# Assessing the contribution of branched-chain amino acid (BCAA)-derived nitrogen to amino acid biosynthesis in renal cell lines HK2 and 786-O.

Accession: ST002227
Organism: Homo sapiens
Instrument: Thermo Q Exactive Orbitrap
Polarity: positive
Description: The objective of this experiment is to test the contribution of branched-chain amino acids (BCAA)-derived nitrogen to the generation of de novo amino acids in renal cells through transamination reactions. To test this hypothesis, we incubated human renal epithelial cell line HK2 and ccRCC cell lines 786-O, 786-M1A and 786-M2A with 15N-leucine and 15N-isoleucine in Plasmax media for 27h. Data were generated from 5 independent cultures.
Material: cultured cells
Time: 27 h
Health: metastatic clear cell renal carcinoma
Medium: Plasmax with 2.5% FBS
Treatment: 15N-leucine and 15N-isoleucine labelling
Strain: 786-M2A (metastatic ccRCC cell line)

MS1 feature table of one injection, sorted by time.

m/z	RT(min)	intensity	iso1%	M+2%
335.024	2.70	1.9e5	-	-
261.159	2.70	1.1e5	-	-
126.066	2.70	1.1e5	-	-
128.070	2.72	1.4e5	-	-
160.096	2.72	1.3e5	-	-
129.077	2.72	8.4e4	-	-
252.108	2.75	1.2e5	-	-
90.054	2.75	1.1e5	-	-
244.153	2.77	1.2e6	-	-
584.471	2.77	9.5e4	-	-
98.984	2.79	5.6e5	-	-
134.027	2.81	6.6e5	-	-
220.031	2.81	1.1e5	-	-
115.123	2.81	9.3e4	-	-
130.065	2.81	8.4e4	-	-
84.044	2.83	1.1e6	-	-
191.048	2.83	1.0e6	9	-
150.112	2.83	4.2e5	-	-
309.325	2.83	3.5e5	27	-
180.044	2.83	1.7e5	-	-
370.044	2.83	1.5e5	-	-
242.089	2.83	1.3e5	-	-
112.075	2.83	9.1e4	-	-
90.055	2.85	2.1e5	-	-
220.207	2.85	2.1e5	-	-
159.062	2.85	1.3e5	-	-
241.203	2.85	1.1e5	-	-
91.053	2.85	1.1e5	-	-
98.022	2.85	9.3e4	-	-
145.979	2.85	8.8e4	-	-
221.115	2.88	5.9e5	-	-
145.985	2.88	4.1e5	-	-
264.081	2.88	3.7e5	-	-
235.080	2.88	2.1e5	-	-
323.094	2.88	2.0e5	-	-
323.180	2.88	1.8e5	-	-
304.073	2.88	1.7e5	-	-
98.023	2.88	1.3e5	-	-
304.280	2.88	1.2e5	-	-
243.096	2.88	1.1e5	-	-
210.169	2.88	9.5e4	-	-
124.075	2.88	8.6e4	-	-
139.111	2.88	8.6e4	-	-
184.096	2.90	8.6e5	-	-
324.090	2.90	7.6e5	14	-
98.984	2.90	6.0e5	-	-
453.186	2.90	4.1e5	-	-
461.209	2.90	3.8e5	29	-
233.151	2.90	2.8e5	-	-
346.072	2.90	2.1e5	-	-
85.027	2.90	1.8e5	-	-
435.175	2.90	1.4e5	-	-
302.283	2.90	1.3e5	-	-
254.172	2.90	1.1e5	-	-
134.027	2.92	6.9e5	-	-
258.073	2.92	4.3e5	-	-
146.165	2.92	2.8e5	-	-
173.080	2.92	2.4e5	-	-
174.112	2.92	1.5e5	-	-
196.080	2.92	1.3e5	-	-
199.180	2.92	1.1e5	-	-
245.117	2.92	8.4e4	-	-
132.065	2.94	3.2e5	-	-
246.113	2.94	3.2e5	-	-
611.182	2.94	1.4e5	-	-
123.040	2.94	1.3e5	-	-
242.137	2.94	8.9e4	-	-
88.021	2.94	8.6e4	-	-
90.055	2.96	2.1e5	-	-
305.123	2.98	9.4e5	13	-
274.164	2.98	3.8e5	-	-
277.198	2.98	1.3e5	-	-
275.102	2.98	1.2e5	-	-
142.086	3.01	2.0e5	-	-
236.072	3.01	1.4e5	-	-
171.076	3.01	1.4e5	-	-
182.055	3.01	1.3e5	-	-
212.104	3.01	1.1e5	-	-
318.278	3.01	8.6e4	-	-
247.143	3.03	1.1e5	-	-
281.084	3.03	9.6e4	-	-
245.094	3.07	8.0e5	15	-
98.984	3.07	6.0e5	-	-
267.076	3.07	2.3e5	-	-
146.081	3.07	1.6e5	-	-
262.123	3.07	1.2e5	-	-
230.138	3.07	1.1e5	-	-
197.153	3.07	8.4e4	-	-
198.087	3.09	7.1e5	11	18
276.179	3.09	6.5e5	13	-
187.057	3.09	3.7e5	-	-
122.081	3.09	1.7e5	-	-
144.065	3.09	1.6e5	-	-
254.159	3.09	9.6e4	-	-
227.084	3.09	8.6e4	-	-
342.201	3.09	8.4e4	-	-
84.044	3.12	1.2e6	5	-
182.102	3.12	3.8e5	-	-
165.075	3.12	3.6e5	-	-
172.132	3.12	1.8e5	-	-
147.065	3.12	9.3e4	-	-
269.100	3.14	6.4e5	-	-
348.989	3.14	8.7e4	-	-
309.202	3.16	3.5e5	15	-
234.917	3.16	3.5e5	-	-
348.325	3.16	1.8e5	-	-
358.366	3.16	1.4e5	-	-
212.105	3.16	1.1e5	-	-
88.075	3.18	6.8e5	-	-
98.984	3.18	5.4e5	-	-
168.945	3.18	1.8e5	-	-
208.063	3.18	1.3e5	-	-
350.986	3.18	1.1e5	-	-
340.880	3.18	8.8e4	-	-
274.909	3.20	1.8e5	-	-
112.050	3.20	1.4e5	-	-
212.084	3.20	1.1e5	-	-
316.187	3.20	9.3e4	-	-
281.294	3.22	2.7e5	24	-
250.987	3.22	1.2e5	-	-
258.107	3.22	9.7e4	-	-
120.065	3.22	9.5e4	-	-
169.033	3.24	2.6e5	-	-
144.927	3.24	1.2e5	-	-
98.984	3.26	6.0e5	-	-
345.085	3.26	2.7e5	26	-
139.050	3.26	1.3e5	-	-
181.071	3.26	9.6e4	-	-
202.921	3.26	9.3e4	-	-
115.051	3.29	9.8e4	-	-
115.063	3.31	5.2e5	-	-
260.148	3.31	3.5e5	-	-
151.111	3.31	1.1e5	-	-
167.106	3.31	9.3e4	-	-
137.058	3.33	3.7e5	-	-
138.054	3.33	1.3e5	-	-
226.068	3.33	1.1e5	-	-
186.075	3.33	9.7e4	-	-
98.984	3.35	6.0e5	-	-
96.044	3.35	2.7e5	-	-
176.091	3.35	1.8e5	-	-
126.066	3.35	1.4e5	-	-
306.253	3.35	1.4e5	-	-
142.116	3.35	1.0e5	-	-
114.077	3.37	5.1e5	-	-
114.051	3.37	2.7e5	-	-
115.051	3.37	1.4e5	-	-
283.164	3.37	1.1e5	-	-
152.128	3.37	9.3e4	-	-
141.065	3.39	2.9e5	-	-
333.176	3.39	1.3e5	-	-
95.060	3.39	1.1e5	-	-
158.029	3.39	1.0e5	-	-
164.136	3.39	1.0e5	-	-
219.136	3.41	1.7e5	-	-
496.419	3.41	1.5e5	-	-
352.196	3.43	4.4e5	-	-
228.121	3.43	3.3e5	-	-
86.096	3.43	3.0e5	-	-
540.445	3.43	1.5e5	-	-
219.012	3.43	1.4e5	-	-
187.998	3.43	1.1e5	-	-
85.027	3.43	1.0e5	-	-
114.071	3.45	6.8e5	13	66
177.074	3.45	6.0e5	-	-
114.033	3.45	5.1e5	-	-
114.100	3.45	4.7e5	-	-
114.080	3.45	2.5e5	-	-
442.062	3.45	2.2e5	-	-
114.049	3.45	1.8e5	-	-
147.114	3.45	1.6e5	-	-
218.152	3.45	1.3e5	-	-
289.046	3.45	1.1e5	-	-
230.247	3.45	1.0e5	-	-
114.069	3.48	1.2e6	8	39
114.079	3.48	8.1e5	-	-
114.053	3.48	7.8e5	-	-
114.098	3.48	5.1e5	-	-
152.021	3.48	4.7e5	-	-
114.073	3.48	4.3e5	-	-
155.092	3.48	2.6e5	-	-
86.071	3.48	2.4e5	-	-
217.014	3.48	2.4e5	-	-
137.045	3.48	1.3e5	-	-
406.220	3.48	9.6e4	-	-
242.151	3.48	9.6e4	-	-
229.154	3.50	4.5e5	10	-
114.031	3.50	2.6e5	-	-
440.065	3.50	2.5e5	-	-
220.181	3.50	2.2e5	-	-
114.034	3.50	2.0e5	-	-
137.068	3.50	2.0e5	-	-
180.159	3.50	1.5e5	-	-
250.118	3.50	9.1e4	-	-
114.082	3.52	2.0e5	-	-
129.127	3.52	1.2e5	-	-
401.311	3.52	9.6e4	-	-
223.096	3.54	1.5e5	-	-
208.063	3.54	1.2e5	-	-
320.294	3.56	4.2e5	25	-
